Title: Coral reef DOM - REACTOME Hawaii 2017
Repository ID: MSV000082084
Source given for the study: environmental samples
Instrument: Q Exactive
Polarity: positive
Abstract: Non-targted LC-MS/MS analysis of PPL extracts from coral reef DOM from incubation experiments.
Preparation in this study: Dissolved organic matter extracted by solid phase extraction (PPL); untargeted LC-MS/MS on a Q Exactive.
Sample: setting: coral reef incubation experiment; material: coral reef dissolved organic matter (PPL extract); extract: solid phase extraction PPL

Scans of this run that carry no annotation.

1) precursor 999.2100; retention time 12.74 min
91.0574 [95]; 167.0555 [35]; 225.0430 [25]; 285.0091 [72]; 286.0098 [28]; 299.0612 [91]; 300.0615 [33]; 355.0704 [100]; 356.0716 [66]; 359.0278 [76]; 360.0278 [38]; 371.1016 [27]; 429.0898 [30]; 430.0898 [23]; 541.1192 [45]; 542.1207 [39]; 543.1185 [55]; 931.2312 [23]

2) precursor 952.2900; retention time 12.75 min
91.0574 [21]; 167.0558 [6]; 211.0199 [13]; 285.0106 [4]; 285.0396 [6]; 299.0607 [9]; 355.0709 [17]; 357.0676 [6]; 359.0287 [11]; 429.0878 [4]; 433.0764 [20]; 434.0755 [17]; 467.1027 [25]; 468.1017 [13]; 541.1212 [74]; 542.1215 [100]; 615.1414 [11]; 616.1464 [25]

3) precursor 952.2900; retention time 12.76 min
91.0574 [17]; 137.0008 [8]; 211.0196 [6]; 258.0092 [4]; 285.0088 [7]; 285.0370 [5]; 299.0631 [5]; 355.0666 [11]; 359.0255 [7]; 433.0746 [31]; 434.0774 [17]; 467.0996 [17]; 468.1023 [18]; 508.0939 [4]; 541.1205 [78]; 542.1230 [100]; 615.1435 [6]; 616.1434 [17]

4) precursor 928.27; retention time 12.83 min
91.0574 [100]; 167.0555 [31]; 223.0643 [19]; 225.0428 [20]; 285.0087 [41]; 286.0092 [22]; 287.0065 [37]; 299.0602 [33]; 300.0612 [24]; 301.0581 [37]; 355.0705 [48]; 356.0706 [29]; 357.0685 [70]; 358.0688 [28]; 359.0286 [27]; 360.0283 [27]; 361.0267 [43]; 431.0888 [23]

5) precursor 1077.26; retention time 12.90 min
91.0574 [80]; 167.0558 [25]; 225.0437 [20]; 285.0084 [24]; 286.0098 [13]; 287.0070 [26]; 299.0609 [24]; 300.0598 [9]; 301.0590 [32]; 355.0708 [41]; 356.0724 [27]; 357.0672 [35]; 358.0695 [12]; 359.0280 [21]; 360.0286 [22]; 361.0261 [14]; 362.0284 [21]; 1077.2635 [100]

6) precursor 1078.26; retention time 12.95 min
91.0574 [46]; 93.0542 [10]; 167.0554 [9]; 285.0088 [17]; 286.0081 [10]; 287.0063 [14]; 299.0614 [15]; 300.0622 [12]; 301.0597 [17]; 302.0594 [8]; 355.0701 [13]; 356.0722 [16]; 357.0686 [21]; 358.0683 [11]; 359.0295 [12]; 361.0275 [16]; 362.0267 [10]; 1078.2638 [100]

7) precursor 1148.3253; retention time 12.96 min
91.0574 [97]; 149.0453 [15]; 167.0556 [39]; 225.0431 [23]; 268.9781 [16]; 285.0091 [67]; 286.0096 [25]; 299.0613 [75]; 300.0620 [26]; 301.0593 [25]; 355.0706 [100]; 356.0708 [38]; 357.0695 [37]; 359.0293 [70]; 360.0292 [26]; 361.0273 [22]; 371.1000 [16]; 429.0895 [25]

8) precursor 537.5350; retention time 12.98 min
281.2950 [30]; 282.2789 [100]; 299.3055 [21]; 537.5328 [8]

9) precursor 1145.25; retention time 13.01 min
157.8725 [4]; 211.0191 [5]; 305.7964 [5]; 467.1016 [16]; 473.1821 [4]; 541.1219 [100]; 581.1142 [5]; 615.1370 [23]; 704.2746 [4]; 921.0735 [4]; 1077.2566 [8]

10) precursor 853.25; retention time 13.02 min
91.0575 [100]; 149.0451 [15]; 167.0558 [29]; 223.0634 [19]; 225.0430 [17]; 285.0091 [53]; 286.0098 [36]; 287.0066 [32]; 299.0613 [51]; 300.0621 [37]; 301.0592 [30]; 355.0707 [56]; 356.0713 [54]; 357.0684 [63]; 358.0684 [33]; 359.0310 [36]; 360.0292 [33]; 361.0261 [30]

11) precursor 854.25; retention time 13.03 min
91.0575 [100]; 167.0557 [36]; 223.0638 [11]; 225.0427 [10]; 285.0092 [44]; 286.0092 [22]; 287.0074 [33]; 299.0609 [54]; 300.0626 [26]; 301.0582 [42]; 355.0721 [46]; 356.0703 [33]; 357.0687 [86]; 358.0698 [29]; 359.0270 [26]; 359.0670 [12]; 360.0280 [25]; 361.0273 [58]

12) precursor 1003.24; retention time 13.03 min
91.0574 [50]; 167.0557 [18]; 285.0088 [18]; 286.0085 [15]; 287.0071 [18]; 299.0616 [21]; 300.0606 [13]; 301.0599 [18]; 302.0605 [10]; 355.0710 [18]; 356.0694 [20]; 357.0684 [26]; 358.0689 [23]; 359.0289 [14]; 360.0292 [15]; 361.0277 [22]; 362.0266 [13]; 1003.2449 [100]

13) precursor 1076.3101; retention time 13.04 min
91.0574 [100]; 167.0556 [29]; 225.0428 [16]; 285.0089 [42]; 286.0094 [22]; 287.0070 [28]; 299.0609 [49]; 300.0616 [25]; 301.0590 [33]; 355.0703 [54]; 356.0710 [39]; 357.0685 [56]; 358.0690 [17]; 359.0285 [37]; 360.0292 [29]; 361.0267 [36]; 362.0271 [13]; 431.0869 [17]

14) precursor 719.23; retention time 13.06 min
91.0575 [100]; 167.0558 [28]; 237.0796 [76]; 238.0802 [45]; 239.0761 [43]; 285.0079 [34]; 286.0089 [32]; 287.0068 [34]; 299.0599 [31]; 355.0705 [37]; 356.0709 [43]; 357.0680 [61]; 358.0697 [38]; 359.0281 [39]; 360.0291 [42]; 361.0266 [56]; 362.0262 [33]; 432.0872 [30]

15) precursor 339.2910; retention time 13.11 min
79.0543 [7]; 81.0701 [21]; 83.0857 [26]; 85.1014 [2]; 93.0701 [9]; 95.0856 [26]; 97.0649 [3]; 97.1013 [19]; 107.0855 [6]; 109.1013 [14]; 111.1169 [6]; 121.1014 [13]; 123.1166 [5]; 135.1170 [13]; 149.1329 [7]; 265.2514 [3]; 292.8747 [2]; 339.2898 [100]

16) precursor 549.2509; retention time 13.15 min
136.9309 [3]; 154.9417 [22]; 172.9526 [41]; 190.9639 [3]; 210.9678 [20]; 228.9790 [35]; 232.9285 [10]; 246.9885 [5]; 250.9364 [4]; 321.2100 [15]; 329.7618 [3]; 339.2221 [28]; 401.1779 [4]; 419.1829 [4]; 457.1991 [19]; 475.2131 [100]; 493.2239 [23]; 549.2530 [35]

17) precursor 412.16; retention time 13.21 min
154.9339 [1]; 174.0084 [3]; 186.0331 [2]; 234.0453 [2]; 248.0482 [6]; 249.0560 [5]; 274.0638 [6]; 276.0791 [59]; 277.0870 [18]; 278.0821 [7]; 281.0832 [2]; 286.3440 [1]; 296.0917 [2]; 305.1052 [6]; 306.1129 [42]; 324.1257 [6]; 399.9422 [2]; 412.1559 [100]

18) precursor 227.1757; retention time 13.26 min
83.0858 [7]; 84.9598 [2]; 90.9767 [2]; 100.1121 [100]; 139.0867 [1]; 144.9929 [1]; 163.0025 [4]; 179.9806 [1]; 209.1360 [4]; 209.1650 [34]; 219.9541 [1]; 227.1759 [44]

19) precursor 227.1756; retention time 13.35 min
83.0857 [6]; 84.9599 [1]; 90.9765 [2]; 100.1122 [100]; 117.1389 [1]; 163.0030 [1]; 203.9388 [2]; 209.1360 [3]; 209.1651 [34]; 227.1760 [48]

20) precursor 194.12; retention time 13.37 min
82.9335 [7]; 107.0493 [4]; 111.9682 [1]; 118.9545 [3]; 119.9625 [1]; 121.0648 [5]; 123.9701 [1]; 135.0441 [52]; 141.9706 [16]; 142.9784 [10]; 147.9570 [3]; 147.9675 [1]; 149.0599 [10]; 152.9623 [1]; 156.9576 [4]; 170.9731 [28]; 188.9249 [1]; 194.1178 [100]

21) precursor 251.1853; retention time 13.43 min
99.0807 [4]; 101.0961 [2]; 117.0911 [100]; 135.1015 [2]; 175.1333 [13]; 212.9233 [2]; 251.1867 [14]

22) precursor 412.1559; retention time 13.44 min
173.0288 [3]; 174.0091 [3]; 186.0330 [3]; 248.0479 [13]; 249.0560 [4]; 276.0788 [65]; 276.1064 [4]; 277.0877 [12]; 278.0825 [10]; 306.1133 [36]; 324.1216 [3]; 412.1560 [100]

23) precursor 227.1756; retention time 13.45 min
83.0857 [6]; 100.1121 [100]; 127.0866 [1]; 139.0867 [1]; 163.0025 [1]; 203.9392 [2]; 208.9434 [1]; 209.1651 [31]; 227.1758 [47]

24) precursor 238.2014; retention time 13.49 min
84.9599 [86]; 117.0911 [100]; 145.0866 [36]; 193.1441 [44]; 214.9226 [26]

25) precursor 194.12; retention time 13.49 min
82.9333 [5]; 107.0492 [5]; 118.9546 [2]; 121.0650 [5]; 135.0440 [45]; 141.9705 [18]; 142.9781 [10]; 147.9575 [2]; 149.0600 [12]; 151.0754 [1]; 156.9576 [3]; 165.9625 [1]; 167.0705 [2]; 170.9732 [31]; 181.9262 [1]; 188.9248 [2]; 194.1178 [100]

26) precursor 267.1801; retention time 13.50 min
75.0443 [100]; 84.1106 [4]; 91.0390 [8]; 93.0545 [10]; 97.0649 [7]; 99.0806 [5]; 115.0756 [26]; 117.0911 [95]; 133.0860 [52]; 151.0966 [6]; 175.1331 [19]; 191.1289 [7]; 207.1393 [6]; 220.9075 [6]; 222.1119 [6]; 267.1800 [21]

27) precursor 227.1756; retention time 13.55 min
83.0858 [6]; 100.1121 [100]; 139.0871 [1]; 203.9384 [3]; 208.9439 [2]; 209.1360 [1]; 209.1652 [37]; 221.9054 [1]; 227.1758 [48]

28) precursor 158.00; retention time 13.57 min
78.9973 [10]; 87.0441 [2]; 97.0077 [39]; 106.9921 [46]; 111.9685 [5]; 125.0027 [100]; 129.9790 [2]; 148.0188 [2]; 158.0033 [2]

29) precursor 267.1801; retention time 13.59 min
75.0443 [87]; 81.0699 [6]; 91.0393 [8]; 93.0545 [8]; 94.0163 [4]; 97.0650 [10]; 99.0807 [5]; 113.0601 [5]; 115.0754 [26]; 117.0911 [100]; 133.0861 [46]; 151.0967 [5]; 175.1332 [6]; 178.7903 [5]; 201.0874 [5]; 222.1133 [10]; 267.1801 [34]

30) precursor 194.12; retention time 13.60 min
82.9335 [3]; 107.0491 [5]; 121.0653 [2]; 135.0441 [42]; 141.9707 [7]; 142.9780 [7]; 147.9568 [1]; 149.0601 [11]; 152.9645 [1]; 156.9577 [1]; 160.1047 [1]; 167.0712 [1]; 170.9734 [18]; 194.1178 [100]

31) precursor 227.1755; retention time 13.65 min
83.0857 [7]; 100.1121 [100]; 185.9293 [2]; 203.9384 [2]; 208.9441 [3]; 209.1352 [2]; 209.1650 [33]; 221.9044 [1]; 227.1757 [42]

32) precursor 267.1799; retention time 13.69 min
75.0443 [88]; 91.0390 [7]; 93.0549 [5]; 97.0649 [7]; 99.0807 [7]; 108.9188 [4]; 113.0600 [6]; 115.0753 [33]; 116.9148 [3]; 117.0910 [100]; 133.0860 [56]; 151.0968 [5]; 173.1179 [8]; 175.1329 [16]; 191.1281 [7]; 222.1124 [7]; 267.1805 [27]

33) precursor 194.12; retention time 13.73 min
82.9333 [3]; 86.0488 [1]; 98.0605 [1]; 107.0491 [4]; 112.0525 [1]; 115.1416 [1]; 121.0647 [3]; 122.0653 [1]; 135.0441 [44]; 141.9704 [9]; 142.9781 [6]; 147.9573 [1]; 149.0595 [7]; 156.9575 [3]; 159.8589 [1]; 170.9734 [14]; 194.1176 [100]

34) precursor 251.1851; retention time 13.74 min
86.1166 [2]; 99.0805 [5]; 115.0753 [4]; 117.0911 [100]; 135.1013 [3]; 175.1325 [13]; 232.9279 [3]; 251.1852 [16]

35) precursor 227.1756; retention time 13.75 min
83.0857 [5]; 100.1121 [100]; 117.1388 [1]; 139.0874 [1]; 203.9383 [4]; 208.9442 [2]; 209.1360 [1]; 209.1650 [32]; 221.9055 [2]; 227.1758 [47]

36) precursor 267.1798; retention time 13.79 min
75.0443 [92]; 81.0702 [6]; 91.0390 [7]; 93.0547 [8]; 97.0647 [5]; 99.0804 [10]; 104.1203 [4]; 113.0600 [7]; 115.0753 [33]; 117.0910 [100]; 125.0850 [4]; 133.0858 [60]; 151.0969 [6]; 171.8901 [5]; 175.1333 [7]; 184.0258 [5]; 267.1806 [28]

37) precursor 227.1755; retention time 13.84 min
83.0856 [6]; 100.1121 [100]; 139.0865 [2]; 203.9383 [3]; 208.9443 [3]; 209.1652 [34]; 221.9047 [3]; 227.1758 [47]

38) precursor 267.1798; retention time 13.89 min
75.0443 [83]; 91.0389 [6]; 92.9628 [4]; 97.0649 [6]; 99.0803 [5]; 115.0753 [25]; 117.0910 [100]; 133.0858 [44]; 151.0978 [4]; 173.1168 [6]; 175.1335 [6]; 191.1278 [8]; 203.8464 [4]; 267.1800 [22]

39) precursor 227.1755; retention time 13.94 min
83.0856 [6]; 100.1121 [100]; 117.1385 [2]; 185.9281 [1]; 203.9382 [4]; 209.1355 [2]; 209.1651 [34]; 221.9056 [3]; 227.1757 [43]

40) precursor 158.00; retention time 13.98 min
78.9973 [9]; 87.0440 [2]; 97.0076 [42]; 106.9920 [51]; 111.9683 [4]; 125.0026 [100]; 129.9791 [2]; 148.0186 [2]; 158.0034 [1]

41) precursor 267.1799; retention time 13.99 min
75.0444 [94]; 93.0547 [7]; 97.0654 [7]; 99.0809 [6]; 113.0593 [4]; 115.0754 [22]; 117.0911 [100]; 133.0863 [51]; 141.0379 [5]; 173.1182 [6]; 175.1331 [17]; 222.1132 [5]; 256.9407 [6]; 267.1798 [25]

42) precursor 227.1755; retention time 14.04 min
83.0856 [7]; 100.1121 [100]; 117.1384 [1]; 139.0866 [1]; 185.9283 [1]; 203.9386 [1]; 208.9440 [3]; 209.1649 [33]; 221.9047 [3]; 227.1757 [42]

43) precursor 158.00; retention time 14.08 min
78.9972 [10]; 87.0442 [1]; 97.0076 [41]; 106.9920 [49]; 111.9685 [4]; 125.0025 [100]; 148.0182 [2]; 158.0032 [2]

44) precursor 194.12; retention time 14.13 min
82.9335 [1]; 99.9951 [1]; 107.0489 [4]; 121.0649 [4]; 135.0441 [47]; 141.9703 [9]; 142.9781 [5]; 149.0597 [9]; 167.0706 [1]; 170.9731 [14]; 170.9958 [1]; 188.9245 [1]; 194.1177 [100]

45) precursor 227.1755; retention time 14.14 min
83.0858 [6]; 100.1121 [100]; 117.1385 [1]; 139.0864 [1]; 203.9381 [3]; 208.9436 [1]; 209.1651 [31]; 221.9046 [1]; 227.1758 [47]

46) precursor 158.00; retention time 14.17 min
78.9972 [9]; 97.0076 [39]; 106.9920 [47]; 111.9684 [4]; 125.0026 [100]; 148.0187 [2]; 158.0032 [2]

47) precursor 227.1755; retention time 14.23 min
83.0857 [5]; 100.1121 [100]; 139.0871 [1]; 203.9382 [3]; 208.9436 [1]; 209.1355 [1]; 209.1651 [31]; 227.1757 [46]

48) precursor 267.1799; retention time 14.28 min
75.0443 [100]; 77.9379 [5]; 93.0553 [6]; 97.0648 [9]; 115.0755 [29]; 117.0911 [89]; 133.0858 [67]; 175.1326 [8]; 222.1126 [11]; 259.9703 [5]; 267.1800 [12]

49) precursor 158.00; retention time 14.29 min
78.9972 [11]; 87.0440 [1]; 97.0076 [41]; 106.9919 [53]; 111.9683 [2]; 125.0025 [100]; 148.0186 [2]; 158.0032 [2]

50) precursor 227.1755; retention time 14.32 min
83.0856 [7]; 100.1121 [100]; 117.1386 [2]; 139.0864 [2]; 203.9384 [4]; 208.9436 [1]; 209.1358 [1]; 209.1650 [35]; 221.9050 [1]; 227.1757 [46]

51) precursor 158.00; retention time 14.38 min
78.9972 [10]; 87.0442 [2]; 97.0077 [39]; 106.9920 [48]; 111.9684 [2]; 125.0026 [100]; 148.0185 [2]; 158.0032 [2]

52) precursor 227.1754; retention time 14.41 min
83.0858 [4]; 100.1121 [100]; 139.0860 [1]; 185.9283 [3]; 203.9385 [3]; 208.9437 [1]; 209.1650 [34]; 227.1756 [46]

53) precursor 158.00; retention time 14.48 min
78.9972 [9]; 97.0076 [39]; 106.9919 [51]; 111.9686 [2]; 125.0026 [100]; 148.0189 [2]; 158.0031 [2]

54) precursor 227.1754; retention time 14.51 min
83.0855 [4]; 100.1121 [100]; 139.0860 [1]; 203.9376 [2]; 209.1650 [35]; 227.1755 [49]

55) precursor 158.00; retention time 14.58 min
78.9972 [9]; 87.0442 [1]; 97.0076 [38]; 106.9920 [46]; 111.9684 [2]; 125.0026 [100]; 148.0186 [2]; 158.0032 [2]

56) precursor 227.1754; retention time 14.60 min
83.0857 [4]; 100.1121 [100]; 117.1385 [1]; 203.9378 [1]; 208.9434 [1]; 209.1362 [1]; 209.1651 [32]; 227.1757 [44]

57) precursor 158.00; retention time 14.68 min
78.9972 [10]; 87.0442 [1]; 97.0077 [42]; 106.9920 [48]; 125.0026 [100]; 158.0032 [2]

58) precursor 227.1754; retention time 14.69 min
83.0856 [4]; 90.9765 [2]; 100.1121 [100]; 139.0865 [1]; 203.9385 [1]; 208.9444 [1]; 209.1650 [36]; 221.9047 [1]; 227.1758 [48]

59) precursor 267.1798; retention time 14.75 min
75.0444 [80]; 92.8881 [6]; 115.0755 [15]; 117.0911 [100]; 133.0862 [65]; 151.0969 [8]; 175.1332 [11]; 222.1122 [14]; 267.1797 [24]

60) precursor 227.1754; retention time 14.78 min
83.0858 [6]; 100.1121 [100]; 139.0864 [1]; 208.9445 [1]; 209.1359 [1]; 209.1652 [29]; 227.1757 [39]

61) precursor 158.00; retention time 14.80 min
78.9972 [10]; 97.0076 [40]; 106.9919 [48]; 125.0025 [100]; 158.0032 [2]

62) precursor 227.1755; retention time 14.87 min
83.0856 [5]; 100.1121 [100]; 203.9384 [3]; 208.9431 [1]; 209.1650 [33]; 227.1756 [46]

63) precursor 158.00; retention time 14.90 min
78.9972 [10]; 97.0076 [41]; 106.9920 [52]; 125.0026 [100]; 130.0079 [2]; 148.0185 [2]; 158.0032 [2]

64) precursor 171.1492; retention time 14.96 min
83.0857 [12]; 88.9524 [3]; 89.0710 [71]; 125.0959 [1]; 171.1493 [100]

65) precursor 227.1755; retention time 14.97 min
83.0856 [5]; 100.1121 [100]; 185.9272 [1]; 203.9378 [1]; 208.9427 [1]; 209.1427 [1]; 209.1648 [28]; 227.1758 [48]

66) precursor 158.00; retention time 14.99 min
78.9972 [11]; 97.0077 [48]; 106.9920 [51]; 125.0026 [100]; 158.0031 [2]
